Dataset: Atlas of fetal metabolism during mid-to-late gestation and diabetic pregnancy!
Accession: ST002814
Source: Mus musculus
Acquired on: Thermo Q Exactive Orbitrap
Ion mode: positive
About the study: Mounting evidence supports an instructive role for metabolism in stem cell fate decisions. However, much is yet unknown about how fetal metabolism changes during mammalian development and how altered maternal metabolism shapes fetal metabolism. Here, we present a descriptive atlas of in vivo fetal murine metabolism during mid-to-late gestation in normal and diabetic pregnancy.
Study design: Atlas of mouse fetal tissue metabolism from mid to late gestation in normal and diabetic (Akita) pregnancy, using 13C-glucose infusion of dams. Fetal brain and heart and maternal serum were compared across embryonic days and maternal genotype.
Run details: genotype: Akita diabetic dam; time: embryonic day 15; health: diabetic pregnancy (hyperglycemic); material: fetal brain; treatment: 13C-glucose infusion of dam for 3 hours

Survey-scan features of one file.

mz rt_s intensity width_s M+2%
469.103 520 5.0e4 22 -
401.148 520 4.5e4 25 -
382.066 520 4.0e4 13 -
422.222 520 2.7e4 16 -
116.107 520 1.4e4 25 -
149.116 520 1.2e4 16 -
143.023 523 7.4e4 22 -
156.083 523 5.9e4 22 -
156.024 523 3.9e4 22 -
851.088 523 3.8e4 16 -
312.130 523 2.5e4 22 -
312.174 523 2.3e4 16 -
217.081 523 2.3e4 41 -
246.048 523 1.8e4 16 -
220.998 523 1.6e4 16 -
706.099 526 2.1e5 16 -
142.006 526 1.7e5 22 -
220.002 526 1.3e5 32 -
142.020 526 1.2e5 22 -
157.073 526 1.0e5 41 -
221.076 526 8.1e4 28 -
319.159 526 8.1e4 16 -
466.018 526 7.8e4 19 -
847.117 526 7.4e4 13 -
587.064 526 7.2e4 19 -
212.116 526 6.5e4 35 -
212.069 526 5.7e4 32 -
142.033 526 5.4e4 22 -
304.159 526 5.0e4 16 -
494.130 526 5.0e4 22 -
291.153 526 4.8e4 22 -
205.034 526 4.5e4 38 -
261.119 526 4.4e4 47 -
327.006 526 4.0e4 82 -
728.080 526 4.0e4 13 -
142.038 526 3.9e4 19 -
142.017 526 3.3e4 19 -
607.036 526 3.1e4 13 -
431.089 526 3.0e4 13 -
146.164 526 2.9e4 13 -
